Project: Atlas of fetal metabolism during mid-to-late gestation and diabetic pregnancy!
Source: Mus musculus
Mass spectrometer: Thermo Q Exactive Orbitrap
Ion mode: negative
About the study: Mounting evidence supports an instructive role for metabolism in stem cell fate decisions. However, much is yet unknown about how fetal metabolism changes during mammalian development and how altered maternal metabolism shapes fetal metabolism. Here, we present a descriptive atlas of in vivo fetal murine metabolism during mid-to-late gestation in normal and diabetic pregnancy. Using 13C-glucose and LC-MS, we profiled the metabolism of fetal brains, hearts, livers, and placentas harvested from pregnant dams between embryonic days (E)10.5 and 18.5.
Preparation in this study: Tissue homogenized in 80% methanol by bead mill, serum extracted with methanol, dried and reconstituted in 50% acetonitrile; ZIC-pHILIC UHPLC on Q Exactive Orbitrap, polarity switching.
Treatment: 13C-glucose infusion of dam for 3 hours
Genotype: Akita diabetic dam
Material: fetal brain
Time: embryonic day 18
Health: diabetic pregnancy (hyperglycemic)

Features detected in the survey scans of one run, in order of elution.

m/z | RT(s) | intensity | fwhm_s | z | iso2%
130.086 | 279 | 9.2e6 | 41 | 1 | -
128.034 | 279 | 2.1e6 | 35 | 1 | -
103.013 | 279 | 3.9e5 | 25 | - | -
155.008 | 282 | 4.9e5 | 29 | - | -
94.979 | 288 | 2.3e6 | 98 | - | -
187.071 | 288 | 7.5e5 | 25 | 1 | 9
322.008 | 288 | 2.4e5 | 19 | 1 | -
144.029 | 292 | 4.3e5 | 25 | 1 | 9
178.071 | 292 | 4.0e5 | 31 | 1 | -
146.044 | 295 | 5.0e6 | 25 | 1 | 83
267.073 | 295 | 1.3e6 | 32 | 1 | 3
187.041 | 298 | 8.4e5 | 19 | - | -
190.051 | 298 | 4.0e5 | 16 | - | -
189.039 | 301 | 1.7e6 | 19 | 1 | -
124.990 | 304 | 4.9e6 | 22 | 1 | 4
203.081 | 304 | 4.5e6 | 25 | 1 | -
129.018 | 307 | 2.0e6 | 35 | - | -
389.084 | 307 | 3.4e5 | 16 | - | -
315.002 | 307 | 3.3e5 | 22 | 1 | -
373.002 | 310 | 8.4e5 | 34 | 1 | 5
198.962 | 310 | 2.5e5 | 22 | - | -
199.036 | 313 | 3.0e7 | 31 | 1 | 1
399.081 | 313 | 4.1e6 | 19 | 1 | 3
389.048 | 313 | 2.9e6 | 22 | 1 | -
421.063 | 313 | 4.2e5 | 25 | 1 | -
410.124 | 313 | 2.9e5 | 31 | - | -
221.018 | 317 | 4.2e5 | 31 | 1 | -
303.010 | 317 | 3.2e5 | 31 | - | -
391.064 | 320 | 2.4e6 | 28 | 1 | 3
383.046 | 320 | 6.9e5 | 28 | 1 | 3
182.963 | 323 | 1.7e7 | 133 | - | -
191.018 | 323 | 1.1e7 | 44 | 1 | 1
129.018 | 323 | 4.5e6 | 60 | 1 | 1
372.970 | 323 | 3.1e5 | 53 | 1 | 8
242.077 | 326 | 2.1e6 | 28 | 1 | 1
294.992 | 326 | 4.9e5 | 57 | 1 | 3
85.028 | 326 | 2.4e5 | 117 | - | -
163.060 | 329 | 1.1e6 | 31 | 1 | -
443.106 | 329 | 4.5e5 | 22 | 1 | -
351.070 | 329 | 4.0e5 | 19 | 1 | -
152.994 | 332 | 2.9e5 | 22 | - | -
116.070 | 336 | 5.2e6 | 25 | 1 | -
151.025 | 336 | 2.3e6 | 28 | 1 | 3
243.061 | 336 | 2.1e6 | 25 | 1 | 1
128.070 | 339 | 9.3e5 | 25 | 1 | -
179.055 | 342 | 8.5e5 | 25 | - | -
172.957 | 342 | 3.2e5 | 60 | - | -
168.077 | 342 | 2.4e5 | 22 | 1 | -
254.015 | 354 | 4.4e5 | 44 | 1 | -
114.055 | 357 | 7.1e6 | 25 | 1 | 4
202.047 | 357 | 4.7e5 | 26 | 1 | -
391.153 | 357 | 3.7e5 | 22 | 1 | -
354.031 | 357 | 3.2e5 | 19 | 1 | -
270.065 | 357 | 2.3e5 | 25 | 1 | -
180.065 | 360 | 5.2e6 | 26 | 1 | -
383.122 | 360 | 5.4e5 | 16 | 1 | -
135.028 | 364 | 9.3e6 | 32 | 1 | 1
151.060 | 364 | 4.9e5 | 25 | 1 | -
139.042 | 364 | 2.7e5 | 22 | - | -
182.963 | 367 | 1.6e7 | 32 | - | -
327.056 | 367 | 8.0e5 | 32 | 1 | 4
287.051 | 373 | 3.2e6 | 22 | 1 | 2
111.018 | 373 | 4.3e5 | 22 | 1 | -
163.023 | 373 | 4.3e5 | 22 | 1 | -
94.979 | 376 | 2.5e6 | 120 | - | -
173.092 | 376 | 1.2e6 | 23 | 1 | -
222.097 | 376 | 1.1e6 | 23 | 1 | -
101.023 | 376 | 7.9e5 | 26 | 1 | -
383.113 | 376 | 2.6e5 | 23 | 1 | -
181.028 | 379 | 4.2e5 | 29 | 1 | -
245.042 | 383 | 2.3e6 | 22 | 1 | -
167.020 | 383 | 9.8e5 | 26 | 1 | -
211.000 | 383 | 3.7e5 | 19 | 1 | -
102.055 | 386 | 3.0e5 | 32 | - | -
270.945 | 390 | 1.0e6 | 26 | 1 | 101
215.032 | 393 | 1.1e6 | 22 | 1 | 35
165.039 | 393 | 9.6e5 | 51 | 1 | -
162.838 | 393 | 5.6e5 | 16 | - | -
160.841 | 393 | 5.1e5 | 16 | - | -
320.091 | 393 | 3.3e5 | 22 | 1 | -
96.968 | 396 | 5.0e6 | 22 | 1 | 37
208.985 | 396 | 1.1e6 | 38 | - | -
246.056 | 396 | 3.9e5 | 26 | 1 | 44
347.102 | 396 | 3.5e5 | 22 | 1 | -
210.982 | 396 | 3.4e5 | 38 | 1 | -
197.807 | 402 | 4.8e5 | 29 | - | -
195.810 | 402 | 3.3e5 | 26 | - | -
226.995 | 405 | 1.2e7 | 32 | 1 | 34
308.098 | 405 | 2.6e6 | 19 | 1 | 4
217.047 | 405 | 2.4e6 | 19 | 1 | 34
242.033 | 405 | 1.5e6 | 19 | 1 | 4
208.933 | 405 | 1.3e6 | 26 | - | -
181.071 | 405 | 1.1e6 | 22 | 1 | 6
226.011 | 405 | 9.9e5 | 32 | 1 | 33
189.003 | 405 | 8.8e5 | 32 | 1 | -
189.087 | 405 | 7.0e5 | 16 | 1 | -
145.013 | 405 | 5.9e5 | 35 | 1 | -
117.018 | 405 | 5.0e5 | 38 | 1 | -
210.930 | 405 | 4.9e5 | 26 | - | -
176.008 | 405 | 4.0e5 | 13 | - | -
223.067 | 405 | 3.9e5 | 19 | - | -
161.008 | 405 | 2.6e5 | 32 | - | -
185.011 | 405 | 2.4e5 | 19 | - | -
118.049 | 408 | 1.4e7 | 22 | 1 | 1
157.035 | 408 | 2.6e6 | 16 | 1 | -
173.008 | 408 | 9.6e5 | 54 | 1 | -
193.012 | 408 | 5.0e5 | 12 | - | -
99.007 | 408 | 4.2e5 | 35 | - | -
206.029 | 408 | 4.0e5 | 46 | 1 | -
300.129 | 408 | 3.6e5 | 16 | 1 | 9
385.115 | 408 | 2.8e5 | 16 | 1 | -
292.015 | 408 | 2.8e5 | 16 | - | -
195.050 | 412 | 1.4e7 | 22 | 1 | 1
275.053 | 412 | 1.5e6 | 16 | 1 | 34
387.077 | 412 | 6.5e5 | 19 | 1 | -
142.997 | 412 | 2.8e5 | 35 | - | -
358.134 | 412 | 2.6e5 | 16 | - | -
310.077 | 415 | 1.2e6 | 19 | 1 | -
282.051 | 415 | 6.5e5 | 16 | - | -
292.066 | 415 | 3.7e5 | 19 | 1 | -
297.972 | 415 | 3.4e5 | 13 | - | -
239.076 | 415 | 3.3e5 | 19 | 1 | -
254.014 | 415 | 3.2e5 | 55 | - | -
79.955 | 418 | 5.3e5 | 9 | - | -
306.085 | 418 | 2.6e5 | 12 | - | -
364.091 | 421 | 1.5e6 | 18 | 1 | 6
124.006 | 424 | 3.2e8 | 12 | 1 | 5
874.093 | 424 | 3.9e5 | 18 | 1 | 27
124.022 | 427 | 3.0e6 | 11 | - | -
624.064 | 427 | 1.4e6 | 14 | 1 | 23
271.003 | 427 | 9.3e5 | 30 | - | -
124.012 | 427 | 8.5e5 | 27 | - | -
123.997 | 427 | 6.3e5 | 30 | - | -
749.079 | 427 | 6.2e5 | 18 | 1 | 35
163.998 | 427 | 4.5e5 | 30 | - | -
335.094 | 427 | 3.7e5 | 33 | - | -
304.070 | 427 | 3.5e5 | 24 | 1 | -
631.139 | 427 | 3.4e5 | 14 | 1 | -
248.918 | 427 | 2.4e5 | 24 | - | -
249.021 | 430 | 5.2e7 | 17 | 1 | 9
125.009 | 430 | 7.7e6 | 24 | - | -
318.095 | 430 | 6.5e6 | 24 | 1 | 2
499.050 | 430 | 4.9e6 | 14 | 1 | 16
381.109 | 430 | 3.9e6 | 17 | 1 | 4
171.005 | 430 | 3.6e6 | 24 | 1 | -
123.969 | 430 | 3.1e6 | 11 | 1 | 5
124.042 | 430 | 3.1e6 | 8 | - | -
123.992 | 430 | 2.9e6 | 17 | - | -
316.033 | 430 | 2.8e6 | 24 | 1 | 4
130.049 | 430 | 2.7e6 | 17 | 1 | -
124.001 | 430 | 2.5e6 | 24 | - | -
125.005 | 430 | 2.4e6 | 27 | 1 | 15
124.002 | 430 | 2.3e6 | 21 | - | -
124.011 | 430 | 2.0e6 | 27 | 1 | 97
125.003 | 430 | 1.1e6 | 24 | 1 | 5
124.000 | 430 | 9.8e5 | 24 | - | -
298.023 | 430 | 9.7e5 | 21 | - | -
123.987 | 430 | 9.2e5 | 21 | - | -
124.015 | 430 | 8.5e5 | 14 | - | -
506.123 | 430 | 8.0e5 | 14 | 1 | -
124.024 | 430 | 7.1e5 | 24 | - | -
374.035 | 430 | 6.9e5 | 17 | 1 | 17
256.095 | 430 | 5.6e5 | 24 | - | -
123.995 | 430 | 5.5e5 | 27 | - | -
197.021 | 430 | 4.9e5 | 21 | - | -
250.020 | 430 | 4.4e5 | 15 | - | -
88.039 | 433 | 1.5e7 | 12 | 1 | 2
505.104 | 433 | 2.2e6 | 15 | 1 | 12
123.970 | 433 | 1.7e6 | 30 | 1 | 8
630.119 | 433 | 9.0e5 | 15 | 1 | 19
124.026 | 433 | 7.4e5 | 14 | - | -
124.017 | 433 | 3.6e5 | 17 | - | -
755.133 | 433 | 3.4e5 | 14 | - | -
596.083 | 433 | 3.4e5 | 18 | - | -
175.023 | 436 | 9.5e7 | 9 | 1 | 2
124.021 | 436 | 3.3e6 | 15 | - | -
123.990 | 436 | 2.6e6 | 15 | - | -
124.042 | 436 | 2.1e6 | 24 | - | -
91.049 | 436 | 9.4e5 | 21 | - | -
387.164 | 436 | 7.7e5 | 18 | 1 | -
636.174 | 436 | 5.3e5 | 15 | - | -
123.998 | 436 | 5.2e5 | 24 | - | -
88.039 | 439 | 2.4e7 | 15 | 1 | 1
300.039 | 439 | 1.1e7 | 21 | 1 | 5
359.042 | 439 | 5.8e6 | 33 | 1 | 3
471.069 | 439 | 3.1e6 | 24 | 1 | 3
358.045 | 439 | 1.4e6 | 33 | - | -
511.159 | 439 | 1.2e6 | 18 | 1 | 9
175.015 | 439 | 1.1e6 | 27 | - | -
386.145 | 439 | 9.4e5 | 15 | 1 | -
175.084 | 439 | 9.0e5 | 33 | - | -
255.076 | 439 | 9.0e5 | 18 | - | -
787.114 | 439 | 4.4e5 | 21 | 1 | 16
380.090 | 439 | 3.8e5 | 21 | - | -
270.076 | 439 | 3.5e5 | 21 | - | -
112.986 | 439 | 2.5e5 | 15 | - | -
113.023 | 439 | 2.5e5 | 27 | - | -
299.031 | 439 | 2.4e5 | 21 | - | -
277.058 | 439 | 2.4e5 | 21 | - | -
175.011 | 439 | 2.3e5 | 27 | - | -
175.023 | 442 | 1.5e8 | 21 | 1 | 1
130.061 | 442 | 2.7e7 | 24 | 1 | -
346.055 | 442 | 1.8e7 | 24 | 1 | 3
174.016 | 442 | 5.9e6 | 41 | 1 | -
115.002 | 442 | 1.5e6 | 27 | - | -
261.131 | 442 | 1.0e6 | 18 | - | -
190.035 | 442 | 8.5e5 | 24 | 1 | -
124.044 | 442 | 7.8e5 | 27 | - | -
111.007 | 442 | 4.1e5 | 36 | - | -
349.040 | 442 | 3.8e5 | 24 | - | -
88.048 | 442 | 3.0e5 | 21 | - | -
102.018 | 442 | 3.0e5 | 21 | - | -
131.058 | 442 | 2.9e5 | 18 | - | -
793.169 | 442 | 2.6e5 | 18 | 1 | -
88.017 | 442 | 2.4e5 | 24 | - | -
310.125 | 442 | 2.4e5 | 15 | - | -
88.029 | 442 | 2.3e5 | 15 | - | -
477.124 | 442 | 2.3e5 | 15 | - | -
145.060 | 445 | 2.8e7 | 24 | 1 | 13
351.056 | 445 | 1.5e7 | 24 | 1 | 3
662.100 | 445 | 2.4e6 | 24 | 1 | 11
174.997 | 445 | 1.1e6 | 24 | 1 | -
127.050 | 445 | 7.1e5 | 27 | 1 | 15
522.086 | 445 | 6.0e5 | 18 | 1 | -
365.035 | 445 | 5.2e5 | 30 | 1 | -
87.007 | 445 | 3.4e5 | 36 | - | -
175.055 | 445 | 3.1e5 | 24 | - | -
540.052 | 445 | 2.8e5 | 24 | - | -
276.130 | 445 | 2.6e5 | 15 | - | -
371.082 | 448 | 1.3e6 | 30 | 1 | 4
174.961 | 448 | 9.0e5 | 21 | 1 | -
148.070 | 448 | 8.7e5 | 24 | - | -
108.011 | 448 | 3.3e5 | 21 | - | -
145.079 | 448 | 2.6e5 | 24 | - | -
149.074 | 448 | 2.5e5 | 21 | - | -
182.963 | 451 | 1.7e7 | 218 | - | -
367.051 | 451 | 3.2e6 | 36 | 1 | -
94.979 | 451 | 2.4e6 | 303 | - | -
131.045 | 451 | 2.2e6 | 24 | 1 | 5
112.050 | 454 | 1.5e6 | 48 | 1 | -
175.086 | 454 | 5.9e5 | 27 | - | -
350.048 | 454 | 5.2e5 | 30 | - | -
379.068 | 454 | 4.2e5 | 33 | 1 | -
431.090 | 457 | 1.7e6 | 21 | 1 | 9
385.061 | 457 | 1.6e6 | 30 | 1 | 4
175.052 | 457 | 4.0e5 | 33 | - | -
148.051 | 460 | 4.4e6 | 9 | - | -
150.058 | 460 | 3.3e5 | 12 | - | -
482.107 | 460 | 2.4e5 | 20 | 1 | -
306.076 | 463 | 2.7e7 | 23 | 1 | 4
152.533 | 463 | 1.6e6 | 23 | 2 | -
337.077 | 463 | 5.0e5 | 21 | 1 | 36
364.087 | 463 | 3.6e5 | 21 | 1 | 16
286.059 | 465 | 2.9e6 | 26 | 1 | 10
188.055 | 465 | 2.4e6 | 17 | 1 | 10
292.080 | 465 | 5.8e5 | 23 | - | -
322.077 | 465 | 4.8e5 | 15 | - | -
390.080 | 465 | 4.7e5 | 15 | 1 | -
338.072 | 465 | 4.5e5 | 17 | - | -
104.061 | 465 | 4.4e5 | 9 | - | -
231.061 | 465 | 3.7e5 | 17 | - | -
521.130 | 465 | 3.6e5 | 15 | 1 | -
281.044 | 465 | 2.5e5 | 17 | - | -
161.044 | 468 | 4.2e6 | 21 | 1 | 22
130.041 | 468 | 5.9e5 | 14 | - | -
489.141 | 468 | 5.2e5 | 21 | 1 | -
261.072 | 468 | 4.0e5 | 18 | 1 | 14
146.025 | 468 | 2.5e5 | 18 | - | -
146.044 | 471 | 4.9e7 | 21 | - | -
148.051 | 471 | 1.6e7 | 21 | - | -
147.048 | 471 | 1.5e7 | 21 | - | -
214.048 | 471 | 1.4e7 | 21 | 1 | 1
102.055 | 471 | 4.9e6 | 21 | - | -
149.054 | 471 | 4.2e6 | 21 | - | -
128.034 | 471 | 2.3e6 | 24 | - | -
350.072 | 471 | 1.0e6 | 15 | 1 | -
104.034 | 471 | 1.0e6 | 24 | 1 | 3
103.058 | 471 | 1.0e6 | 21 | - | -
104.061 | 471 | 7.0e5 | 15 | - | -
397.113 | 471 | 5.5e5 | 15 | 1 | -
134.035 | 471 | 3.9e5 | 9 | - | -
154.061 | 471 | 3.6e5 | 76 | - | -
174.098 | 471 | 3.0e5 | 31 | - | -
244.058 | 474 | 2.4e7 | 21 | 1 | 1
96.968 | 474 | 1.5e7 | 21 | - | -
182.057 | 474 | 5.2e6 | 21 | 1 | -
329.111 | 474 | 1.4e6 | 18 | - | -
150.058 | 474 | 1.3e6 | 21 | 1 | -
122.984 | 474 | 1.1e6 | 21 | - | -
78.958 | 474 | 9.6e5 | 24 | - | -
152.010 | 474 | 5.9e5 | 21 | - | -
427.124 | 474 | 5.8e5 | 15 | 1 | -
330.114 | 474 | 5.4e5 | 18 | - | -
331.118 | 474 | 5.3e5 | 18 | 1 | -
129.037 | 474 | 5.3e5 | 27 | - | -
225.063 | 474 | 4.5e5 | 21 | - | -
145.998 | 474 | 4.2e5 | 15 | - | -
168.042 | 474 | 4.2e5 | 21 | - | -
280.035 | 474 | 4.0e5 | 18 | - | -
200.068 | 474 | 2.9e5 | 24 | - | -
135.039 | 474 | 2.7e5 | 9 | - | -
365.124 | 474 | 2.7e5 | 15 | - | -
146.051 | 474 | 2.6e5 | 18 | - | -
110.984 | 477 | 5.4e5 | 21 | - | -
146.092 | 477 | 3.5e5 | 21 | - | -
146.026 | 477 | 2.8e5 | 15 | - | -
174.054 | 477 | 2.8e5 | 19 | - | -
146.065 | 477 | 2.4e5 | 9 | - | -
173.979 | 480 | 1.1e6 | 28 | 1 | -
174.101 | 480 | 1.1e6 | 22 | 1 | -
114.018 | 480 | 9.1e5 | 25 | 1 | -
174.046 | 480 | 6.4e5 | 25 | - | -
74.023 | 480 | 3.8e5 | 25 | - | -
174.023 | 480 | 2.6e5 | 22 | - | -
174.071 | 480 | 2.5e5 | 22 | - | -
174.027 | 480 | 2.3e5 | 22 | - | -
174.039 | 484 | 1.5e8 | 25 | 1 | 1
130.050 | 484 | 2.7e6 | 25 | 1 | 1
175.037 | 484 | 5.1e5 | 25 | - | -
156.029 | 484 | 4.8e5 | 25 | 1 | -
177.050 | 484 | 4.6e5 | 25 | - | -
160.060 | 484 | 4.4e5 | 19 | - | -
84.008 | 484 | 2.7e5 | 615 | - | -
357.106 | 484 | 2.7e5 | 19 | 1 | -
132.029 | 487 | 1.3e7 | 25 | - | -
133.032 | 487 | 2.8e6 | 25 | - | -
134.035 | 487 | 2.0e6 | 25 | - | -
174.087 | 487 | 1.4e6 | 19 | 1 | 3
349.088 | 487 | 8.6e5 | 19 | 1 | 8
131.081 | 487 | 5.3e5 | 19 | 1 | -
174.050 | 487 | 3.8e5 | 22 | - | -
174.062 | 490 | 7.8e5 | 16 | 1 | -
134.046 | 490 | 7.1e5 | 38 | 1 | 10
135.039 | 490 | 5.6e5 | 22 | 1 | -
173.976 | 490 | 3.0e5 | 25 | - | -
174.070 | 490 | 2.6e5 | 25 | - | -
300.048 | 493 | 4.5e5 | 28 | 1 | 7
174.012 | 493 | 2.7e5 | 19 | - | -
487.098 | 496 | 2.9e6 | 19 | 1 | 4
346.054 | 496 | 1.3e6 | 31 | 1 | 10
174.016 | 496 | 1.2e6 | 19 | - | -
366.067 | 496 | 6.9e5 | 22 | 1 | 4
384.077 | 496 | 4.5e5 | 22 | 1 | 5
304.043 | 496 | 2.9e5 | 16 | 1 | 26
349.064 | 496 | 2.4e5 | 19 | - | -
171.005 | 499 | 7.2e6 | 19 | 1 | 7
209.029 | 499 | 2.8e6 | 28 | 1 | 2
343.019 | 499 | 3.6e5 | 16 | 1 | 17
229.011 | 499 | 3.2e5 | 16 | - | -
280.103 | 499 | 2.5e5 | 19 | 1 | -
363.033 | 502 | 1.2e6 | 19 | 1 | 10
381.043 | 502 | 8.9e5 | 16 | 1 | 54
323.028 | 506 | 3.8e6 | 19 | 1 | 3
401.056 | 506 | 8.4e5 | 19 | 1 | 4
419.067 | 506 | 5.7e5 | 19 | 1 | -
606.073 | 509 | 8.7e6 | 16 | 1 | 13
135.028 | 509 | 2.7e6 | 16 | - | -
302.533 | 509 | 1.2e6 | 19 | 2 | -
120.028 | 509 | 3.6e5 | 9 | - | -
210.027 | 509 | 3.2e5 | 19 | - | -
515.054 | 509 | 3.0e5 | 16 | 1 | -
612.092 | 509 | 2.8e5 | 16 | 1 | 19
533.064 | 509 | 2.4e5 | 16 | - | -
426.021 | 512 | 1.9e7 | 19 | 1 | 4
140.010 | 512 | 1.0e7 | 9 | - | -
147.029 | 512 | 6.9e6 | 31 | 1 | 7
613.138 | 512 | 3.2e5 | 19 | 1 | 9
466.000 | 512 | 2.7e5 | 22 | 1 | -
253.049 | 512 | 2.4e5 | 28 | 1 | -
117.018 | 515 | 8.9e6 | 19 | - | -
118.021 | 515 | 2.8e6 | 19 | - | -
119.025 | 515 | 1.9e6 | 19 | - | -
112.039 | 515 | 3.4e5 | 28 | 1 | 7
139.967 | 518 | 3.4e5 | 22 | - | -
140.028 | 518 | 3.2e5 | 22 | - | -
139.993 | 518 | 3.2e5 | 22 | - | -
567.039 | 518 | 2.9e5 | 19 | 1 | -
140.010 | 521 | 4.7e7 | 19 | 1 | 1
78.958 | 521 | 2.6e6 | 19 | - | -
239.033 | 521 | 9.2e5 | 19 | 1 | 4
422.049 | 521 | 4.1e5 | 16 | - | -
281.030 | 524 | 5.5e6 | 16 | 1 | 2
135.028 | 524 | 3.5e6 | 16 | - | -
139.992 | 524 | 4.5e5 | 16 | - | -
139.966 | 524 | 3.9e5 | 13 | - | -
140.006 | 524 | 3.4e5 | 19 | - | -
140.005 | 524 | 3.3e5 | 22 | - | -
303.012 | 524 | 3.2e5 | 19 | - | -
161.992 | 524 | 2.9e5 | 22 | - | -
140.053 | 524 | 2.7e5 | 13 | - | -
704.087 | 524 | 2.7e5 | 16 | - | -
347.039 | 527 | 9.5e5 | 19 | 1 | 3
193.034 | 527 | 3.7e5 | 22 | 1 | -
145.013 | 527 | 3.6e5 | 19 | - | -
96.968 | 531 | 8.8e6 | 10 | - | -
333.058 | 531 | 1.7e6 | 19 | 1 | 3
221.059 | 531 | 4.8e5 | 19 | - | -
266.087 | 531 | 2.7e5 | 19 | - | -
237.988 | 534 | 2.7e6 | 19 | 1 | -
322.044 | 534 | 4.4e5 | 19 | 1 | -
